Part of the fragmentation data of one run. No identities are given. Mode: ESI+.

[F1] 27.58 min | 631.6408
557.598 100
135.109 90
539.911 56
205.255 46
223.168 46
251.309 38
193.223 36
351.373 29
181.159 28
575.525 26

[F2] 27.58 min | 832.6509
815.574 100
816.621 43
813.558 12
357.302 6
795.461 6
591.551 6
313.294 4
309.246 4

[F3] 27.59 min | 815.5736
357.350 100
591.394 99
795.293 75
265.259 57
771.607 53
313.197 52
221.184 51
727.634 50
397.296 50
309.277 45

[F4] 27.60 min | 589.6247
237.228 100
261.262 38
515.680 33
149.111 23
219.248 23
163.116 19
177.213 17
123.164 15
121.085 15
497.467 14

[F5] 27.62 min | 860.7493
631.688 100
632.724 38
230.145 30
841.604 11
843.719 5
842.669 4

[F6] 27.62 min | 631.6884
279.329 100
335.408 41
557.795 16
333.410 7
337.301 6
317.259 5
353.429 5
558.634 4

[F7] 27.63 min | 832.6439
815.684 100
816.613 46
815.070 20
813.647 13
795.448 7
591.358 6
357.347 6
830.743 5
309.310 5
397.341 5

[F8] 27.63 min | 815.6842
591.402 100
357.256 92
313.313 78
771.651 71
727.478 71
265.300 66
353.191 54
795.587 52
177.187 46
309.383 42

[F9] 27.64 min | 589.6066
515.587 100
335.263 88
135.168 76
293.290 41
163.179 33
516.624 28
265.250 27
137.175 19
177.166 18
497.658 18

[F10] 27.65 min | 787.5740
329.231 100
591.578 85
285.322 72
743.543 70
265.098 57
221.242 55
309.213 54
699.540 49
353.322 48
397.408 46

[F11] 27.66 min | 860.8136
631.699 100
632.804 42
230.143 31
841.672 11
842.721 6
843.685 5

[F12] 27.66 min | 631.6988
335.384 100
557.672 65
333.349 49
278.798 36
539.781 20
558.619 15
575.751 14
205.261 14
151.128 12
189.232 7

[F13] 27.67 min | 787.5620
591.360 100
329.204 91
285.288 70
309.265 62
743.608 61
699.586 59
265.202 58
397.221 55
221.129 47
353.248 44

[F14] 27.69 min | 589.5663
279.305 100
515.573 41
135.159 38
238.258 28
293.321 23
497.584 21
280.321 15
516.533 12
187.214 10
177.123 9

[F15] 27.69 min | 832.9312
815.581 100
816.683 42
813.619 14
795.625 7
830.882 7
357.356 6
313.319 5
603.592 5
591.533 5
309.296 4

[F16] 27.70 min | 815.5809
591.477 100
313.261 91
357.133 88
795.635 72
727.588 70
309.220 68
265.253 63
771.556 58
177.136 50
353.321 48

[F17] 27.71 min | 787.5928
591.452 100
329.275 99
285.232 88
309.221 71
353.343 65
699.587 64
177.124 55
743.468 54
221.190 54
397.358 42

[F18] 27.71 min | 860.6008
631.663 100
632.711 38
230.135 29
841.719 14
842.738 7
843.754 6
629.604 4

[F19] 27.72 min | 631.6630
279.335 100
335.402 35
261.284 30
557.536 29
165.202 16
353.357 13
575.702 8
135.162 6
137.102 6
262.143 4

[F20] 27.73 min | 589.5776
135.174 100
515.566 94
219.244 59
121.073 52
149.116 48
497.915 26
516.667 26
163.193 22
137.173 22
251.313 22

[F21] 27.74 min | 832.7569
815.646 100
816.585 48
814.954 17
603.659 17
813.578 15
795.531 9
591.406 7
830.750 7
230.242 6
357.357 6

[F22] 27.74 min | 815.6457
591.482 100
357.362 89
313.348 81
795.505 77
353.288 71
727.475 63
265.282 58
309.349 56
771.558 50
177.107 43

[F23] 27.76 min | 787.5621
591.488 100
329.254 76
285.309 68
743.544 67
309.284 67
265.104 51
353.317 49
397.254 48
699.543 40
441.365 38

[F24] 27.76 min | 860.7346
631.635 100
632.682 42
230.214 32
841.568 20
843.549 9
842.657 7
629.756 7

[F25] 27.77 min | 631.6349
279.321 100
333.386 48
557.753 19
163.163 11
351.424 10
334.313 9
336.286 9
149.163 8
280.303 7
179.190 6

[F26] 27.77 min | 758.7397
628.536 100
644.634 68
629.600 34
603.725 28
645.613 24
599.492 19
627.491 16
712.686 13
600.522 13
721.549 11

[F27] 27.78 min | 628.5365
390.351 100
372.414 45
456.428 40
626.609 29
599.633 27
474.546 22
391.332 14
600.553 9
515.558 9
584.617 8

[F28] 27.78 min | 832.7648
815.567 100
816.738 39
603.610 26
813.518 16
604.725 10
830.842 10
795.578 8
230.176 7
591.478 6
313.366 5

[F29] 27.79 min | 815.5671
357.180 100
591.465 92
313.200 73
795.577 72
727.547 58
771.512 53
309.235 47
265.188 45
353.385 40
397.335 34

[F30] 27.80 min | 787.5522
591.482 100
329.356 65
285.275 61
309.326 57
699.529 43
743.591 43
265.261 42
353.239 38
397.298 34
221.262 27

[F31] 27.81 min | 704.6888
549.546 100
550.557 35
687.421 10
563.606 5

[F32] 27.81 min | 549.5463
239.250 100
475.520 59
137.091 53
121.078 52
153.169 30
547.560 23
240.272 14
109.130 10
177.105 9
294.706 9

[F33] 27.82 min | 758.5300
628.573 100
644.595 69
629.566 33
603.657 27
645.699 24
627.668 21
599.588 19
721.501 14
712.638 13
604.696 10

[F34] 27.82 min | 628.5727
390.384 100
372.346 40
456.530 31
599.390 27
626.639 26
515.294 15
391.322 15
474.568 15
584.550 12
600.503 8

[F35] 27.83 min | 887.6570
341.413 100
635.507 91
385.409 91
843.690 81
265.262 71
353.339 71
397.254 59
309.307 56
799.768 50
869.468 43

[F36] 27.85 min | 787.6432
591.455 100
329.219 91
743.541 72
285.330 69
265.213 56
309.350 49
699.608 45
353.215 42
221.129 41
177.223 39

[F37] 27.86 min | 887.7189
385.442 100
635.405 94
341.292 75
843.538 62
353.249 60
265.218 56
799.689 48
309.316 43
441.349 36
397.254 35

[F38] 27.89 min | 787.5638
591.544 100
329.185 84
285.234 70
743.537 60
309.295 55
265.176 54
699.556 50
353.333 48
221.247 35
397.399 31

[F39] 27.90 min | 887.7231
635.469 100
385.304 98
341.272 73
265.322 52
353.307 41
309.372 40
397.323 40
843.701 40
799.563 37
485.184 34

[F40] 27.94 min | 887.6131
385.259 100
635.527 71
799.636 69
341.334 68
843.603 61
309.316 55
353.366 49
441.327 46
265.101 41
529.376 36

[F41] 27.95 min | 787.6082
591.417 100
329.220 82
285.298 69
699.616 59
743.585 58
265.203 57
177.182 56
309.310 56
221.165 44
353.325 42

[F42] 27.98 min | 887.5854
385.294 100
799.618 82
635.513 79
341.353 76
843.615 60
353.214 45
265.274 43
309.233 43
441.341 40
485.264 33

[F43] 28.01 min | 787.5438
329.229 100
591.384 99
699.670 74
743.527 73
309.195 68
353.311 67
265.218 61
177.187 55
255.316 55
397.373 43

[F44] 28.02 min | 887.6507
635.424 100
385.309 81
341.344 66
799.701 63
353.382 55
843.745 54
265.270 49
309.323 48
397.308 44
441.352 41

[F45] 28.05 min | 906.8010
887.690 100
888.711 47
889.697 13
385.294 6
635.488 5
265.136 4
341.345 4

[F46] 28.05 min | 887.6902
635.341 100
385.286 87
843.727 58
309.301 53
341.351 53
397.224 45
441.408 42
799.588 40
636.477 38
221.069 33

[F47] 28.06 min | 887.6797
341.317 100
843.499 88
635.555 85
385.262 76
799.681 69
309.311 64
265.237 57
397.361 44
353.319 43
221.167 31

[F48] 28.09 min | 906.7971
887.694 100
888.698 47
889.606 15
385.299 6
341.301 5
265.228 4

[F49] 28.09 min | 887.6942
635.466 100
385.400 90
341.424 86
843.630 70
353.242 59
397.361 57
799.765 46
265.225 46
485.412 40
309.223 36

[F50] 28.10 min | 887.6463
385.327 100
635.454 85
353.289 78
341.309 64
799.618 60
265.247 48
397.328 48
843.685 47
309.268 41
485.272 39

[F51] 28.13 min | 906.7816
887.720 100
888.692 48
889.703 14
385.389 6
341.360 5
635.501 4
353.347 4

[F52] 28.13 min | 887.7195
635.488 100
385.274 90
341.421 77
843.639 66
309.273 58
799.507 54
397.432 49
441.385 46
265.095 45
353.286 42

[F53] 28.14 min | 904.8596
887.583 100
888.637 42
885.668 12
635.431 6
889.635 6
385.402 6
341.290 5

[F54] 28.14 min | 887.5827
385.286 100
635.443 96
341.291 65
843.625 63
265.243 58
309.311 54
799.707 51
353.266 49
441.386 42
397.249 42

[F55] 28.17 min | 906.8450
887.715 100
888.685 45
889.596 12
385.294 6
341.269 4
635.341 4

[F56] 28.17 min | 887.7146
385.407 100
635.601 91
799.647 61
441.306 53
843.644 48
309.252 43
353.305 40
221.243 39
397.383 38
265.203 37

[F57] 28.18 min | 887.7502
635.488 100
385.331 77
341.229 59
309.269 53
799.619 45
843.723 42
353.261 42
265.176 38
397.286 37
221.097 32

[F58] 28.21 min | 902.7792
887.701 100
885.685 91
886.853 53
635.458 9
353.331 6
265.192 6
309.334 6
397.352 6
385.366 6
339.413 5

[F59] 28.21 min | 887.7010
635.363 100
309.259 53
265.260 48
383.337 48
397.350 43
353.428 42
797.537 40
221.125 40
441.395 33
843.613 33

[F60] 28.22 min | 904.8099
887.662 100
885.597 50
888.660 41
886.635 22
385.214 8
309.188 6
635.539 6
353.328 6
265.195 5
889.752 4

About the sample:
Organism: Natrarchaeobius haloalkaliphilus
MS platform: LTQ XL
Sample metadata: material: archaeal biomass lipid extract; setting: hypersaline lake isolate
Title: Lipidome of archaea From Hypersaline Lakes2
